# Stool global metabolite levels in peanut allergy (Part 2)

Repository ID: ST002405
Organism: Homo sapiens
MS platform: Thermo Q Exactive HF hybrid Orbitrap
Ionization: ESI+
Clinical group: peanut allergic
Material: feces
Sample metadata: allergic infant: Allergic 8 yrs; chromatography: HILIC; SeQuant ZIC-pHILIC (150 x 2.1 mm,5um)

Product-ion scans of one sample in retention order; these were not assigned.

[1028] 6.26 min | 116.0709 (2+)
# DOMINANT [> 60 %]
116.071
# MAJOR [25–60 %]
70.066, 98.061
# MINOR [5–25 %]
55.019
# TRACE [≤ 5 %]
55.055, 74.061, 77.937, 77.953, 77.997, 78.005, 81.489, 85.183, 85.188, 89.193

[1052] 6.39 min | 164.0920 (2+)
# DOMINANT [> 60 %]
146.081
# MAJOR [25–60 %]
74.061, 136.097
# MINOR [5–25 %]
56.050, 100.025, 100.076, 118.035, 118.087, 120.081, 146.060, 164.093
# TRACE [≤ 5 %]
72.045, 82.014, 88.076

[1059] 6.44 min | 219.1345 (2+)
# DOMINANT [> 60 %]
74.061
# MAJOR [25–60 %]
72.082, 173.128, 219.134
# MINOR [5–25 %]
56.051, 57.035, 69.035, 99.045, 103.040, 117.055, 118.086, 145.051, 201.122
# TRACE [≤ 5 %]
86.097

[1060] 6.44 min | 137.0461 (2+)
# DOMINANT [> 60 %]
137.046
# MINOR [5–25 %]
110.035, 119.035
# TRACE [≤ 5 %]
55.030, 72.010, 75.065, 78.334, 78.415, 81.953, 82.041, 85.602, 94.041, 120.040, 153.702

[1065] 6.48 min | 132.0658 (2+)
# DOMINANT [> 60 %]
86.097, 90.056
# MINOR [5–25 %]
72.038, 72.045, 78.457, 78.475, 81.912, 82.028, 85.622, 85.803, 86.061, 86.357, 89.681, 96.219

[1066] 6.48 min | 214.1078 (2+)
# DOMINANT [> 60 %]
214.108
# MINOR [5–25 %]
94.066, 122.060, 123.068, 168.081, 196.095
# TRACE [≤ 5 %]
74.633, 86.061, 90.092, 95.074, 114.067, 136.076, 138.055, 167.073

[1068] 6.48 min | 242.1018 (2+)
# DOMINANT [> 60 %]
242.102
# MINOR [5–25 %]
109.053, 152.071, 196.097, 224.091
# TRACE [≤ 5 %]
83.061, 108.045, 110.060, 112.038, 134.060, 136.039, 138.055, 150.092, 206.080

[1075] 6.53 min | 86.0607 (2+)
# DOMINANT [> 60 %]
86.061
# MINOR [5–25 %]
69.034
# TRACE [≤ 5 %]
68.050, 74.772, 74.785, 78.034, 78.043, 78.068, 78.129, 81.562, 81.683, 96.216

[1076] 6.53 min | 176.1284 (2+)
# DOMINANT [> 60 %]
130.123
# MAJOR [25–60 %]
130.065, 130.087, 176.128
# MINOR [5–25 %]
70.066, 71.050, 88.076, 98.060, 112.076, 112.113, 116.071, 134.082, 158.081, 158.118

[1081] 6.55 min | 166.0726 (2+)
# DOMINANT [> 60 %]
166.073
# MINOR [5–25 %]
124.051, 149.046
# TRACE [≤ 5 %]
69.046, 75.834, 79.030, 79.169, 82.730, 94.040, 107.025, 110.036, 120.081, 142.061, 153.041

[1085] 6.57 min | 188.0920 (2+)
# DOMINANT [> 60 %]
170.081, 188.092
# MAJOR [25–60 %]
124.076, 152.071
# MINOR [5–25 %]
81.034, 84.045, 110.060, 111.045, 112.076, 128.071, 140.071, 142.087, 142.123, 170.118

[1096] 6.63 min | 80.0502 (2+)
# DOMINANT [> 60 %]
80.050
# TRACE [≤ 5 %]
53.039

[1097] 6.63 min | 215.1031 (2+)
# DOMINANT [> 60 %]
215.103
# MAJOR [25–60 %]
70.066, 179.082, 197.092
# MINOR [5–25 %]
72.081, 107.061, 116.071, 133.076, 137.071, 161.071, 169.098
# TRACE [≤ 5 %]
94.053, 108.069, 167.082

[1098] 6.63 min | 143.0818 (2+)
# DOMINANT [> 60 %]
81.045, 125.071, 143.082
# MAJOR [25–60 %]
95.061
# TRACE [≤ 5 %]
58.934, 77.685, 77.690, 81.180, 82.053, 83.061, 84.684, 84.815

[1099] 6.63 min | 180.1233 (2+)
# DOMINANT [> 60 %]
180.123
# MINOR [5–25 %]
70.066, 88.076, 118.087, 162.113
# TRACE [≤ 5 %]
56.050, 74.061, 100.076, 102.092, 132.103, 133.053, 134.097, 144.102, 153.365

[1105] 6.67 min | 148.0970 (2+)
# DOMINANT [> 60 %]
131.070
# MAJOR [25–60 %]
67.055, 113.060, 130.086, 148.097
# MINOR [5–25 %]
54.125, 77.942, 81.964, 85.065, 86.061, 94.103, 95.050, 107.877, 112.077

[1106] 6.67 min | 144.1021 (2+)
# DOMINANT [> 60 %]
98.097
# MAJOR [25–60 %]
144.102
# MINOR [5–25 %]
55.055, 56.050, 81.070, 98.061
# TRACE [≤ 5 %]
70.066, 74.024, 82.049, 96.064, 126.075

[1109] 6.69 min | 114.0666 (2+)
# DOMINANT [> 60 %]
114.067
# MINOR [5–25 %]
68.050, 69.071, 72.045, 79.055, 86.072, 96.081
# TRACE [≤ 5 %]
55.019, 75.463, 78.779, 82.318, 86.102, 99.167, 104.082

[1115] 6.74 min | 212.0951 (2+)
# DOMINANT [> 60 %]
212.095
# MINOR [5–25 %]
58.066
# TRACE [≤ 5 %]
59.050, 72.082, 88.076, 90.092, 103.040, 110.072, 123.011, 156.077, 168.069, 194.080

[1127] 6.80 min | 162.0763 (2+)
# DOMINANT [> 60 %]
144.066
# MAJOR [25–60 %]
84.045, 102.055
# MINOR [5–25 %]
56.050, 72.045, 74.061, 90.056, 116.071, 120.066, 126.056, 162.076
# TRACE [≤ 5 %]
55.019, 78.564, 117.055

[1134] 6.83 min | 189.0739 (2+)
# DOMINANT [> 60 %]
189.073
# MINOR [5–25 %]
70.066, 86.097, 132.102, 143.118, 147.076, 153.066
# TRACE [≤ 5 %]
56.050, 75.056, 82.066, 101.071, 129.066, 130.050, 131.624

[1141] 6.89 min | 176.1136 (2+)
# DOMINANT [> 60 %]
129.105
# MINOR [5–25 %]
111.081, 130.086, 158.081, 176.113
# TRACE [≤ 5 %]
86.061, 90.056, 98.061, 100.094, 112.076, 130.123, 140.069, 140.082

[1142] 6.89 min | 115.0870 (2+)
# DOMINANT [> 60 %]
70.066
# MINOR [5–25 %]
97.077, 115.087

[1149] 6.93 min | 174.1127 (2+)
# DOMINANT [> 60 %]
156.066
# MAJOR [25–60 %]
82.066, 84.045, 128.071, 128.107, 174.113
# MINOR [5–25 %]
70.066, 110.060, 110.097, 156.102
# TRACE [≤ 5 %]
59.050, 86.060, 114.055

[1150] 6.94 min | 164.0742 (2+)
# DOMINANT [> 60 %]
70.066, 118.069, 133.032, 164.074
# MAJOR [25–60 %]
61.012, 116.071, 146.081
# MINOR [5–25 %]
60.045, 86.061, 87.027, 100.025, 104.071, 118.035, 122.082

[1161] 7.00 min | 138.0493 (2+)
# DOMINANT [> 60 %]
138.050
# MINOR [5–25 %]
111.039, 120.039
# TRACE [≤ 5 %]
55.030, 79.094, 83.038, 83.044, 94.040, 95.038, 95.044, 96.045, 110.035, 111.032, 154.901

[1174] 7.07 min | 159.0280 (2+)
# DOMINANT [> 60 %]
159.028
# MINOR [5–25 %]
70.066, 113.079, 115.070
# TRACE [≤ 5 %]
58.933, 72.082, 77.938, 78.530, 78.555, 96.222, 103.858, 107.877, 114.066, 141.091

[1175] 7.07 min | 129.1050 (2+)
# DOMINANT [> 60 %]
129.105
# MAJOR [25–60 %]
111.082
# MINOR [5–25 %]
98.078, 100.094
# TRACE [≤ 5 %]
55.055, 77.935, 77.954, 78.069, 78.111, 83.050, 85.255, 85.326, 101.070, 121.776

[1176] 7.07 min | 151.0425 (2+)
# DOMINANT [> 60 %]
87.045, 133.032
# MAJOR [25–60 %]
69.034, 71.050, 79.055, 97.065
# MINOR [5–25 %]
55.055, 61.029, 67.055, 69.071, 85.065, 105.037, 115.076, 133.086

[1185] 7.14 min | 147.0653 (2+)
# DOMINANT [> 60 %]
83.050, 111.044, 123.965
# MAJOR [25–60 %]
64.928, 81.034, 85.029, 129.055
# MINOR [5–25 %]
55.055, 57.034, 71.050, 78.629, 78.635, 86.354, 89.878

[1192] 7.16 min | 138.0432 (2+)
# DOMINANT [> 60 %]
111.039, 120.040
# MAJOR [25–60 %]
95.044, 110.035
# MINOR [5–25 %]
55.030, 82.041, 83.044, 93.028, 94.041, 95.038, 111.032

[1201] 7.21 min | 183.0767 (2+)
# DOMINANT [> 60 %]
165.066
# MAJOR [25–60 %]
183.076
# MINOR [5–25 %]
119.061, 137.071
# TRACE [≤ 5 %]
92.050, 95.061, 98.984, 109.076, 120.068

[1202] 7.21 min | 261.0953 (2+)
# DOMINANT [> 60 %]
261.094
# MAJOR [25–60 %]
169.047
# MINOR [5–25 %]
115.037
# TRACE [≤ 5 %]
69.034, 71.870, 72.062, 81.034, 131.661, 153.568, 212.328

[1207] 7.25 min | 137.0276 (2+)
# DOMINANT [> 60 %]
110.035, 119.035
# MAJOR [25–60 %]
94.041
# MINOR [5–25 %]
55.030, 67.030, 82.041, 92.025

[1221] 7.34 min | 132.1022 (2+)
# DOMINANT [> 60 %]
86.097, 132.102
# MINOR [5–25 %]
58.066, 59.074, 115.039
# TRACE [≤ 5 %]
75.773, 75.842, 75.850, 79.104, 79.172, 86.060, 86.455, 86.468, 114.055

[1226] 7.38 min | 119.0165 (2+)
# DOMINANT [> 60 %]
55.019
# MINOR [5–25 %]
119.017

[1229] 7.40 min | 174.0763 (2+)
# DOMINANT [> 60 %]
156.066
# MAJOR [25–60 %]
82.066, 84.045, 128.071, 174.076
# MINOR [5–25 %]
110.060
# TRACE [≤ 5 %]
56.050, 128.017, 156.102

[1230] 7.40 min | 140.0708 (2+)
# DOMINANT [> 60 %]
140.071
# MAJOR [25–60 %]
96.045
# TRACE [≤ 5 %]
85.927

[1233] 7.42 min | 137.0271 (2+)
# DOMINANT [> 60 %]
55.019, 73.029, 110.035, 119.035
# MAJOR [25–60 %]
65.006, 94.041, 119.016
# MINOR [5–25 %]
55.030, 67.030, 82.041, 92.025

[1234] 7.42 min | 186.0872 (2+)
# DOMINANT [> 60 %]
122.060
# MAJOR [25–60 %]
138.055, 168.065
# MINOR [5–25 %]
80.050, 94.066, 96.045, 109.053, 110.060, 125.047, 128.071, 150.055
# TRACE [≤ 5 %]
82.066, 87.056, 124.040

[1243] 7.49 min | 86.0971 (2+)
# DOMINANT [> 60 %]
86.097
# MINOR [5–25 %]
51.061, 75.137, 75.156, 75.161, 78.426, 78.432, 78.451, 78.462, 81.986, 94.069, 94.123, 94.139, 103.704

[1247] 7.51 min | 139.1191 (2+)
# DOMINANT [> 60 %]
92.111
# MINOR [5–25 %]
81.045, 122.072, 139.119
# TRACE [≤ 5 %]
55.019, 73.029

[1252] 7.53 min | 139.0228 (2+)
# DOMINANT [> 60 %]
92.111
# MINOR [5–25 %]
81.045
# TRACE [≤ 5 %]
55.019, 67.002, 73.029, 122.072

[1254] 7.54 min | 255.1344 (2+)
# DOMINANT [> 60 %]
175.123
# MAJOR [25–60 %]
84.081, 148.112, 227.139, 255.134
# MINOR [5–25 %]
94.066, 130.087, 150.091, 191.118, 192.103, 209.128, 213.124, 219.112, 237.124

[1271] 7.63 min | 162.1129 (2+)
# DOMINANT [> 60 %]
84.045, 102.056, 116.107
# MAJOR [25–60 %]
98.097, 162.112
# MINOR [5–25 %]
55.055, 56.050, 74.061, 98.061, 116.071, 120.066, 130.050, 144.066, 144.102

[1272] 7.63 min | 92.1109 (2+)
# DOMINANT [> 60 %]
92.111
# MINOR [5–25 %]
66.424, 70.691, 75.160, 75.182, 77.823, 78.375, 78.380, 78.416, 78.453, 81.770, 85.767, 94.019, 109.706

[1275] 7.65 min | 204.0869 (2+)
# DOMINANT [> 60 %]
186.076
# MAJOR [25–60 %]
84.045, 204.087
# MINOR [5–25 %]
68.050, 114.055, 130.050, 140.071, 142.050, 168.066
# TRACE [≤ 5 %]
82.066, 94.066, 96.045, 112.076, 158.081

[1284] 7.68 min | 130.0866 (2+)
# DOMINANT [> 60 %]
84.082
# MAJOR [25–60 %]
130.086
# MINOR [5–25 %]
84.045
# TRACE [≤ 5 %]
82.066

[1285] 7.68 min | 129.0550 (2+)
# DOMINANT [> 60 %]
81.034, 83.050
# MAJOR [25–60 %]
55.055, 57.034, 129.055
# MINOR [5–25 %]
54.121, 55.019, 71.050, 77.920, 77.972, 81.468, 85.107, 85.210, 111.045

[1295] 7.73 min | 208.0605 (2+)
# DOMINANT [> 60 %]
162.055
# MINOR [5–25 %]
116.050, 134.060, 144.044, 190.050, 208.061
# TRACE [≤ 5 %]
92.050

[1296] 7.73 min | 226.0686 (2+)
# DOMINANT [> 60 %]
226.069
# MINOR [5–25 %]
96.045
# TRACE [≤ 5 %]
67.055, 85.065, 162.092, 180.101

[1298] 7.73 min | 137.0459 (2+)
# DOMINANT [> 60 %]
137.046
# MINOR [5–25 %]
110.035, 119.036
# TRACE [≤ 5 %]
55.019, 55.030, 65.006, 73.029, 82.041, 94.041, 119.016

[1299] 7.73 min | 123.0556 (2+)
# DOMINANT [> 60 %]
81.045, 123.056
# MAJOR [25–60 %]
95.061
# MINOR [5–25 %]
68.050
# TRACE [≤ 5 %]
100.025

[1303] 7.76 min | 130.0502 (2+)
# DOMINANT [> 60 %]
84.082
# MINOR [5–25 %]
84.045

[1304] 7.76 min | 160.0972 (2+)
# DOMINANT [> 60 %]
142.086, 160.097
# MAJOR [25–60 %]
87.045
# MINOR [5–25 %]
69.034, 74.061, 98.097, 124.076
# TRACE [≤ 5 %]
58.066, 70.066, 77.909, 83.074, 85.329, 96.081, 100.076

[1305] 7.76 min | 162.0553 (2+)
# DOMINANT [> 60 %]
162.055
# MAJOR [25–60 %]
84.045, 116.071
# MINOR [5–25 %]
56.050, 89.039, 116.050, 116.107, 130.050, 134.060, 144.045, 145.050
# TRACE [≤ 5 %]
98.097, 102.055, 144.065

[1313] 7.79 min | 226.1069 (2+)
# DOMINANT [> 60 %]
226.105
# MAJOR [25–60 %]
96.045
# MINOR [5–25 %]
162.092

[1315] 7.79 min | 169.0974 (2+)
# DOMINANT [> 60 %]
152.071
# MAJOR [25–60 %]
134.060
# MINOR [5–25 %]
169.097
# TRACE [≤ 5 %]
106.066, 141.075

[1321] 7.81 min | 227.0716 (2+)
# DOMINANT [> 60 %]
227.072
# MINOR [5–25 %]
84.081
# TRACE [≤ 5 %]
77.939, 78.499, 78.590, 82.166, 85.943, 85.953, 86.357, 96.045, 97.048, 98.989, 186.078, 209.093

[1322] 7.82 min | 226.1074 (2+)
# DOMINANT [> 60 %]
226.105
# MAJOR [25–60 %]
96.045

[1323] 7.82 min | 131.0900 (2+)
# DOMINANT [> 60 %]
85.085, 131.090
# MINOR [5–25 %]
84.081
# TRACE [≤ 5 %]
85.048

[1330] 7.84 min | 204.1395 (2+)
# DOMINANT [> 60 %]
186.076
# MAJOR [25–60 %]
84.045
# MINOR [5–25 %]
68.050, 94.066, 114.055, 130.050, 140.071, 142.050
# TRACE [≤ 5 %]
57.034, 82.066, 96.045, 112.076, 158.082, 168.065

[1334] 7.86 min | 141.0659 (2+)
# DOMINANT [> 60 %]
123.056
# MAJOR [25–60 %]
81.045, 141.066
# MINOR [5–25 %]
95.061
# TRACE [≤ 5 %]
68.050

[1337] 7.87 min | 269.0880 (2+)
# DOMINANT [> 60 %]
137.046
# TRACE [≤ 5 %]
110.035, 119.036

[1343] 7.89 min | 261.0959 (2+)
# DOMINANT [> 60 %]
261.095
# MINOR [5–25 %]
144.102
# TRACE [≤ 5 %]
75.161, 81.976, 86.355, 87.045, 89.651, 96.218, 98.097, 107.872, 115.037, 116.071, 121.779, 243.086

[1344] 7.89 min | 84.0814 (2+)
# DOMINANT [> 60 %]
84.081
# MINOR [5–25 %]
56.050, 82.066
# TRACE [≤ 5 %]
58.929, 63.450, 74.795, 77.934, 78.079, 78.110, 78.134, 78.202, 78.207, 89.475, 93.677

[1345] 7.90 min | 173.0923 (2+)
# DOMINANT [> 60 %]
173.092
# MAJOR [25–60 %]
86.097, 95.061
# MINOR [5–25 %]
81.045, 109.076, 132.102, 137.071, 155.082
# TRACE [≤ 5 %]
61.029, 68.050, 77.934, 82.053, 111.056, 125.072

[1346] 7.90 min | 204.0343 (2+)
# DOMINANT [> 60 %]
186.076
# MAJOR [25–60 %]
84.045
# MINOR [5–25 %]
68.050, 114.055, 130.050, 140.071, 142.050, 168.066
# TRACE [≤ 5 %]
94.066, 112.076, 158.081

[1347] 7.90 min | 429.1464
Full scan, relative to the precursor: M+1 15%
# DOMINANT [> 60 %]
226.069

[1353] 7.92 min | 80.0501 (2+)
# DOMINANT [> 60 %]
80.050
# TRACE [≤ 5 %]
53.039

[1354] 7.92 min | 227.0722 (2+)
# DOMINANT [> 60 %]
227.072
# MINOR [5–25 %]
84.081
# TRACE [≤ 5 %]
74.637, 74.671, 77.918, 77.948, 77.954, 81.419, 85.203, 86.355, 93.466, 132.139, 209.092, 218.435

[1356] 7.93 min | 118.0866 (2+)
# DOMINANT [> 60 %]
72.082, 118.087
# MINOR [5–25 %]
58.066, 59.074

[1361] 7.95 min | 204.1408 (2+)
# DOMINANT [> 60 %]
186.076
# MAJOR [25–60 %]
84.045
# MINOR [5–25 %]
68.050, 94.066, 112.076, 114.055, 130.050, 140.071, 142.050, 168.065
# TRACE [≤ 5 %]
56.050, 57.034, 82.065, 158.081

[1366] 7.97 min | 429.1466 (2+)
# DOMINANT [> 60 %]
226.069

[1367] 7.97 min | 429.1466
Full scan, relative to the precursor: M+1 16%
# DOMINANT [> 60 %]
226.069

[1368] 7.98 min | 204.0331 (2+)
# DOMINANT [> 60 %]
186.076
# MAJOR [25–60 %]
84.045
# MINOR [5–25 %]
68.050, 114.055, 130.050, 140.071, 142.050
# TRACE [≤ 5 %]
57.034, 94.066, 112.076, 158.081, 168.066

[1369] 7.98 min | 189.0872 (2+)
# DOMINANT [> 60 %]
130.050
# MAJOR [25–60 %]
84.045, 102.055
# MINOR [5–25 %]
58.066, 60.045, 70.030, 70.066, 86.061, 144.102, 145.061, 171.113, 172.060, 189.085
# TRACE [≤ 5 %]
171.086

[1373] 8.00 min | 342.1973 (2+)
# DOMINANT [> 60 %]
204.087
# MAJOR [25–60 %]
186.076
# MINOR [5–25 %]
68.050, 84.045, 92.111, 114.055, 139.119
# TRACE [≤ 5 %]
85.029, 112.076, 130.050, 142.050, 145.050, 163.061

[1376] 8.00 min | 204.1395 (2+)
# DOMINANT [> 60 %]
186.076
# MAJOR [25–60 %]
84.045
# MINOR [5–25 %]
68.050, 114.055, 130.050, 140.070, 142.050
# TRACE [≤ 5 %]
57.034, 94.066, 112.076, 158.081, 168.066

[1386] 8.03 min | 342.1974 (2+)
# DOMINANT [> 60 %]
204.087
# MAJOR [25–60 %]
186.076
# MINOR [5–25 %]
68.050, 84.045, 92.111, 114.055, 139.119
# TRACE [≤ 5 %]
74.087, 85.029, 127.039, 130.050, 142.050, 145.049, 163.060

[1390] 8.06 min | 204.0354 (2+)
# DOMINANT [> 60 %]
186.076
# MAJOR [25–60 %]
84.045
# MINOR [5–25 %]
68.050, 114.055, 130.050, 140.071, 142.050
# TRACE [≤ 5 %]
57.034, 94.066, 112.076, 158.081, 168.066

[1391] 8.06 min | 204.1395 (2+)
# DOMINANT [> 60 %]
186.076
# MAJOR [25–60 %]
84.045
# MINOR [5–25 %]
68.050, 114.055, 130.050, 140.071, 142.050
# TRACE [≤ 5 %]
57.034, 94.066, 112.076, 158.081, 168.066

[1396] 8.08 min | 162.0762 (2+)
# DOMINANT [> 60 %]
84.045, 126.055, 144.066
# MAJOR [25–60 %]
98.061, 116.071, 130.050, 162.076
# MINOR [5–25 %]
56.050, 62.061, 101.024, 102.056, 116.050, 134.060, 145.050

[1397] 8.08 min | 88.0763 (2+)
# DOMINANT [> 60 %]
88.076
# MAJOR [25–60 %]
70.066

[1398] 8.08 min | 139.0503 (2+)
# DOMINANT [> 60 %]
92.111
# MAJOR [25–60 %]
121.040, 139.050
# MINOR [5–25 %]
74.087, 93.045, 95.061
# TRACE [≤ 5 %]
66.035

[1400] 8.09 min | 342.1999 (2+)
# DOMINANT [> 60 %]
204.087
# MAJOR [25–60 %]
186.076
# MINOR [5–25 %]
84.045, 85.029, 92.111, 127.039, 139.119, 145.049
# TRACE [≤ 5 %]
68.050, 97.029, 114.055, 130.050, 163.061, 289.092

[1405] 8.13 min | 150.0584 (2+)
# DOMINANT [> 60 %]
56.050, 104.053, 133.032
# MAJOR [25–60 %]
61.012
# MINOR [5–25 %]
74.024, 74.061, 87.027, 102.055, 150.058
# TRACE [≤ 5 %]
84.045

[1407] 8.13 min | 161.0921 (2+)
# DOMINANT [> 60 %]
90.056, 161.091
# MAJOR [25–60 %]
100.076
# MINOR [5–25 %]
115.087, 115.095
# TRACE [≤ 5 %]
70.693, 77.928, 85.187, 85.193, 89.179, 93.495, 96.225, 107.875, 132.254

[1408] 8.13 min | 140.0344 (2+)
# DOMINANT [> 60 %]
140.034
# MINOR [5–25 %]
122.044
# TRACE [≤ 5 %]
75.147, 77.939, 78.035, 85.847, 94.049, 94.065, 96.045, 96.065, 112.039, 131.758, 153.680, 153.694

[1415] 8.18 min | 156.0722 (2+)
# DOMINANT [> 60 %]
60.057, 109.064, 138.049
# MAJOR [25–60 %]
63.018
# MINOR [5–25 %]
77.028, 91.040, 107.066, 156.072
# TRACE [≤ 5 %]
78.068, 89.055, 110.072

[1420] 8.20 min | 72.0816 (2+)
# DOMINANT [> 60 %]
72.082
# MINOR [5–25 %]
70.066
# TRACE [≤ 5 %]
56.050, 57.058
